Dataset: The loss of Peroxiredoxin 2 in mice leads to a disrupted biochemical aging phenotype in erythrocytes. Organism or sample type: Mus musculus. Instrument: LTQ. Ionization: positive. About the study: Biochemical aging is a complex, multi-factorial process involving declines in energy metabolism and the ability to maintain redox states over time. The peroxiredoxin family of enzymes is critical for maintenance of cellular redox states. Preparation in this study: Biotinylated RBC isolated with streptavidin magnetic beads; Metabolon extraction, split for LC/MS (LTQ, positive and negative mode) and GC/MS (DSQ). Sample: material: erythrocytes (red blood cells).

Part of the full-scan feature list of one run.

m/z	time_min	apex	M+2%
705.6	0.65	2.3e4	-
862.7	0.65	2.3e4	-
712.8	0.65	2.2e4	-
525.8	0.65	2.1e4	-
556.4	0.65	2.0e4	-
826.5	0.65	2.0e4	-
470.7	0.65	2.0e4	-
885.9	0.65	2.0e4	-
739.7	0.65	2.0e4	-
658.3	0.65	2.0e4	-
487.7	0.65	1.9e4	-
727.5	0.65	1.9e4	-
670.7	0.65	1.9e4	-
571.8	0.65	1.9e4	-
625.5	0.65	1.9e4	-
899.5	0.65	1.8e4	-
267.1	0.65	1.8e4	-
641.1	0.65	1.7e4	-
845.4	0.65	1.6e4	-
448.8	0.65	1.6e4	-
557.3	0.65	1.5e4	-
520.8	0.65	1.5e4	-
138.1	0.65	1.5e4	-
669.4	0.65	1.5e4	-
516.7	0.65	1.4e4	-
602.9	0.65	1.2e4	-
722.1	0.65	1.2e4	-
744.6	0.65	1.2e4	-
438.7	0.65	1.1e4	-
414.8	0.65	1.1e4	-
112.9	0.65	7.4e4	-
246.1	0.65	6.7e4	-
197.1	0.65	5.1e4	-
232.9	0.65	4.8e4	-
115.1	0.65	3.2e4	-
252.3	0.65	3.2e4	-
379.9	0.65	3.1e4	-
253.1	0.65	2.8e4	-
398.9	0.65	2.8e4	-
498.7	0.65	2.7e4	-
585.6	0.65	2.3e4	-
560.7	0.65	2.3e4	-
247.1	0.65	2.2e4	-
254.0	0.65	2.2e4	-
302.1	0.65	2.2e4	-
609.8	0.65	2.1e4	-
178.1	0.65	2.0e4	-
322.0	0.65	1.6e4	-
584.6	0.65	1.6e4	-
626.5	0.65	1.5e4	-
269.9	0.65	1.5e4	-
240.1	0.65	1.5e4	-
537.8	0.65	1.5e4	-
476.8	0.65	1.4e4	-
644.8	0.65	1.3e4	-
257.0	0.65	1.3e4	-
593.0	0.65	1.2e4	-
413.7	0.65	1.1e4	-
388.4	0.65	1.1e4	-
447.7	0.65	1.0e4	-
569.9	0.65	9.5e3	-
500.8	0.65	9.4e3	-
241.0	0.66	1.3e4	-
263.1	0.66	1.1e4	-
418.8	0.66	1.1e4	-
224.0	0.67	3.8e4	-
251.0	0.67	3.1e4	-
215.0	0.67	2.3e4	-
272.0	0.67	2.1e4	-
296.0	0.67	9.5e3	-
99.2	0.67	5.9e4	-
131.0	0.67	5.3e4	-
225.2	0.67	4.8e4	-
216.1	0.67	4.5e4	-
312.1	0.67	3.2e4	-
391.0	0.67	2.8e4	-
320.9	0.67	2.1e4	-
309.0	0.67	1.9e4	-
307.9	0.67	1.6e4	-
268.1	0.68	5.3e4	-
306.9	0.68	4.2e4	-
228.1	0.68	4.2e4	-
349.1	0.68	1.6e4	-
369.8	0.68	1.1e4	-
355.0	0.69	5.0e4	-
332.0	0.69	2.5e4	-
334.9	0.69	2.4e4	-
368.1	0.69	2.2e4	-
417.8	0.69	1.8e4	-
411.1	0.69	1.7e4	-
193.2	0.69	7.2e4	-
349.9	0.69	6.3e4	-
373.0	0.69	5.8e4	-
471.8	0.69	3.6e4	-
367.6	0.69	3.6e4	-
200.3	0.69	3.2e4	-
337.0	0.69	1.3e4	-
372.1	0.69	1.0e4	-
181.1	0.70	6.8e4	-
325.3	0.70	2.2e4	-
383.5	0.70	2.0e4	-
269.0	0.70	1.9e4	-
218.2	0.70	1.8e4	-
312.3	0.70	1.0e4	-
114.2	0.71	6.4e4	-
248.1	0.71	4.1e4	-
121.1	0.71	3.8e4	-
145.1	0.71	3.4e4	-
345.9	0.71	3.0e4	-
241.1	0.71	1.8e4	-
300.0	0.71	1.6e4	-
212.1	0.71	1.4e4	-
299.1	0.71	1.3e4	-
354.3	0.71	1.2e4	-
324.3	0.71	5.2e4	-
159.1	0.72	4.1e4	-
284.2	0.72	1.9e4	-
447.0	0.72	1.2e4	-
394.4	0.73	2.3e4	-
527.0	0.73	9.8e3	-
489.1	0.73	9.7e3	-
138.1	0.73	6.1e4	-
281.1	0.73	1.9e4	-
283.1	0.73	1.6e4	-
543.8	0.73	1.2e4	-
323.1	0.74	2.7e4	-
272.1	0.74	2.2e4	-
454.9	0.75	3.4e4	-
453.9	0.75	1.3e4	-
310.0	0.75	3.1e4	-
379.2	0.75	2.3e4	-
303.0	0.75	1.0e4	-
244.1	0.77	2.3e4	-
255.1	0.77	1.8e4	-
369.3	0.78	2.5e4	-
427.1	0.78	1.8e4	-
247.1	0.78	1.5e4	-
344.0	0.78	1.0e4	-
344.8	0.78	2.8e4	-
521.9	0.78	1.2e4	15
144.1	0.79	4.1e4	-
184.1	0.79	3.1e4	-
296.0	0.79	1.4e4	-
686.1	0.79	1.0e4	-
268.0	0.80	4.0e4	-
252.1	0.80	3.3e4	-
504.7	0.80	1.1e4	-
370.4	0.80	1.2e4	-
246.1	0.83	5.9e4	-
306.1	0.83	1.2e4	-
175.1	0.83	3.3e4	-
430.9	0.83	2.1e4	11
329.9	0.83	1.2e4	-
269.1	0.84	3.4e4	-
292.0	0.84	1.9e4	-
314.1	0.85	1.2e4	-
309.0	0.85	1.2e4	-
666.7	0.86	3.0e4	-
683.9	0.86	1.8e4	-
198.1	0.87	3.6e4	-
301.1	0.88	1.1e4	-
336.1	0.89	1.6e4	-
306.1	0.89	3.7e4	-
245.1	0.90	2.9e4	-
248.1	0.91	2.9e4	-
666.8	0.92	2.3e4	-
683.9	0.92	1.4e4	-
250.1	0.92	1.1e4	-
276.1	0.93	3.5e4	-
249.1	0.93	3.3e4	-
437.1	0.94	9.7e3	-
274.1	0.95	1.2e4	-
445.0	0.95	9.7e3	-
277.1	0.96	3.8e4	-
487.1	0.97	6.8e4	16
146.1	0.97	1.9e4	-
410.9	0.99	1.0e4	-
162.1	1.00	4.7e4	-
224.0	1.00	2.4e4	-
218.1	1.00	2.0e4	-
240.1	1.00	1.3e4	-
133.1	1.00	5.8e4	-
256.1	1.00	1.9e4	-
484.3	1.01	2.9e4	-
130.1	1.03	6.6e4	-
178.0	1.03	1.9e4	-
437.1	1.03	1.1e4	-
234.0	1.05	2.5e4	-
409.1	1.05	1.9e4	-
164.0	1.05	1.7e4	-
411.5	1.05	9.6e3	-
295.8	1.07	2.2e4	-
356.8	1.08	2.2e4	-
192.1	1.08	1.9e4	-
447.8	1.08	1.5e4	-
229.9	1.09	3.8e4	-
563.6	1.09	2.9e4	-
275.9	1.09	1.7e4	-
385.9	1.09	1.3e4	-
270.9	1.09	1.3e4	-
319.9	1.09	9.9e3	-
370.2	1.10	2.5e4	-
158.2	1.10	1.7e4	-
256.2	1.10	1.3e4	-
559.9	1.10	1.1e4	-
490.8	1.10	2.5e4	-
174.1	1.10	1.5e4	-
208.0	1.10	1.5e4	-
279.9	1.11	4.5e4	-
247.2	1.11	2.0e4	-
278.1	1.11	1.5e4	-
108.1	1.12	2.6e4	-
113.1	1.12	2.0e4	-
321.9	1.12	1.8e4	-
252.2	1.12	9.7e3	-
175.1	1.12	4.4e4	-
287.1	1.12	1.7e4	-
321.3	1.12	1.6e4	-
266.0	1.12	1.2e4	-
253.0	1.12	1.2e4	-
300.5	1.12	1.2e4	-
236.0	1.12	1.0e4	-
109.1	1.12	9.9e3	-
212.7	1.13	7.3e4	-
304.0	1.13	4.2e4	-
547.0	1.13	3.9e4	-
430.8	1.13	2.6e4	-
191.1	1.13	2.6e4	-
222.0	1.13	2.4e4	-
225.1	1.13	1.4e4	-
265.2	1.13	1.4e4	-
257.9	1.13	1.3e4	-
392.0	1.13	1.1e4	-
299.1	1.13	1.0e4	-
327.1	1.13	1.0e4	-
606.2	1.13	9.7e3	-
121.2	1.14	2.3e4	-
258.8	1.14	1.8e4	-
239.1	1.14	1.7e4	-
322.8	1.14	1.6e4	-
794.0	1.14	1.0e4	-
369.0	1.14	1.4e4	-
229.2	1.15	3.1e4	-
330.1	1.15	1.6e4	-
162.1	1.15	1.3e4	-
126.1	1.15	1.0e4	-
727.0	1.16	4.0e4	-
922.7	1.16	6.9e4	-
977.6	1.16	6.3e4	-
251.1	1.16	6.2e4	-
329.9	1.16	2.0e4	-
292.1	1.17	4.4e4	-
963.4	1.17	1.3e4	-
471.7	1.17	9.7e3	-
712.0	1.17	4.5e4	-
443.0	1.17	4.1e4	-
289.0	1.17	2.1e4	-
354.1	1.17	1.9e4	-
112.1	1.17	1.4e4	-
621.6	1.17	1.2e4	-
499.6	1.18	5.0e4	-
159.1	1.18	3.1e4	-
237.3	1.19	1.4e4	-
727.0	1.20	1.7e4	-
197.0	1.21	3.8e4	-
224.0	1.21	2.0e4	-
212.0	1.21	1.5e4	-
446.9	1.21	1.1e4	-
111.2	1.21	1.0e4	-
225.1	1.22	9.6e3	-
215.0	1.23	2.1e4	-
479.5	1.25	1.6e4	-
540.6	1.25	1.3e4	-
387.1	1.25	1.3e4	-
383.1	1.25	5.2e4	11
248.2	1.25	4.6e4	-
193.0	1.25	2.2e4	-
382.3	1.25	9.8e3	-
209.9	1.26	5.9e4	-
136.1	1.26	2.1e4	-
247.1	1.26	1.7e4	-
211.0	1.26	1.6e4	-
352.1	1.27	1.0e4	-
344.1	1.27	2.9e4	18
209.2	1.27	2.0e4	-
160.1	1.27	1.5e4	-
255.1	1.27	1.1e4	-
121.1	1.28	2.6e4	-
233.2	1.28	1.3e4	-
278.4	1.29	3.4e4	-
242.1	1.29	1.9e4	-
332.1	1.29	9.8e3	-
276.1	1.29	3.7e4	-
145.1	1.30	4.0e4	-
470.1	1.30	3.6e4	-
207.1	1.30	1.6e4	-
500.3	1.30	1.5e4	-
305.0	1.30	1.1e4	-
213.1	1.31	3.5e4	-
235.0	1.31	2.4e4	-
258.9	1.31	2.2e4	-
556.1	1.31	2.1e4	-
237.9	1.31	1.1e4	-
236.0	1.31	1.0e4	-
410.1	1.31	9.9e3	-
161.1	1.31	1.6e4	-
336.2	1.31	1.3e4	-
248.2	1.32	3.6e4	-
274.0	1.32	2.5e4	-
216.2	1.32	1.7e4	-
698.1	1.32	1.6e4	-
385.1	1.33	2.2e4	-
162.1	1.33	1.8e4	-
260.0	1.33	1.1e4	-
261.0	1.33	1.0e4	-
198.0	1.33	4.6e4	-
394.4	1.33	2.4e4	-
292.0	1.34	3.0e4	-
336.9	1.34	2.6e4	-
319.1	1.34	2.4e4	-
392.1	1.34	2.4e4	-
799.0	1.34	2.2e4	-
402.6	1.34	1.9e4	-
461.2	1.34	1.7e4	-
294.2	1.34	1.7e4	-
399.0	1.34	1.6e4	-
208.1	1.34	1.6e4	-
239.2	1.34	1.6e4	-
366.9	1.34	1.6e4	-
462.9	1.34	1.6e4	-
269.2	1.34	1.5e4	-
413.2	1.34	1.3e4	-
321.7	1.34	1.3e4	-
576.0	1.34	1.1e4	-
664.2	1.34	1.1e4	-
755.6	1.34	1.0e4	-
335.6	1.34	9.9e3	-
391.0	1.35	4.8e4	-
333.5	1.35	4.3e4	-
355.0	1.35	4.0e4	15
400.1	1.35	3.9e4	-
326.1	1.35	3.0e4	-
468.6	1.35	1.9e4	-
339.1	1.35	1.9e4	-
337.8	1.35	1.6e4	-
424.2	1.35	1.5e4	-
667.2	1.35	1.4e4	-
327.1	1.35	1.3e4	-
318.2	1.35	1.1e4	-
359.8	1.35	3.3e4	-
625.2	1.35	2.1e4	-
580.7	1.35	1.7e4	-
337.3	1.35	1.4e4	-
311.1	1.35	1.4e4	-
299.0	1.35	1.3e4	-
579.7	1.35	1.3e4	-
426.2	1.35	1.2e4	-
640.7	1.35	1.2e4	-
338.3	1.35	1.0e4	-
174.1	1.36	3.3e4	-
552.2	1.36	1.7e4	-
360.5	1.36	1.3e4	-
404.0	1.36	1.2e4	-
401.9	1.36	1.1e4	-
403.0	1.36	9.9e3	-
316.2	1.37	5.1e4	-
314.1	1.37	1.5e4	-
400.9	1.37	1.4e4	-
504.3	1.37	1.1e4	-
352.1	1.37	1.3e4	-
343.1	1.38	3.6e4	-
344.1	1.38	1.6e4	-
685.2	1.38	9.6e3	-
380.0	1.39	6.2e4	12
125.1	1.39	4.1e4	-
193.1	1.39	2.9e4	-
262.1	1.39	2.8e4	-
329.3	1.39	1.9e4	-
165.0	1.40	2.4e4	-
222.0	1.40	1.3e4	-
775.2	1.40	1.0e4	-
241.3	1.40	6.3e4	-
482.2	1.40	4.0e4	-
238.1	1.40	3.3e4	-
226.1	1.40	1.7e4	-
242.2	1.41	2.3e4	-
191.1	1.41	1.7e4	-
328.1	1.41	1.5e4	-
281.1	1.41	1.1e4	-
329.8	1.42	2.5e4	-
232.0	1.42	1.5e4	-
366.2	1.43	1.8e4	-
362.0	1.43	1.4e4	-
121.1	1.43	5.0e4	-
176.1	1.43	1.7e4	-
323.3	1.43	1.6e4	-
322.1	1.44	3.9e4	-
205.1	1.44	3.5e4	-
216.2	1.44	1.9e4	-
411.2	1.44	1.0e4	-
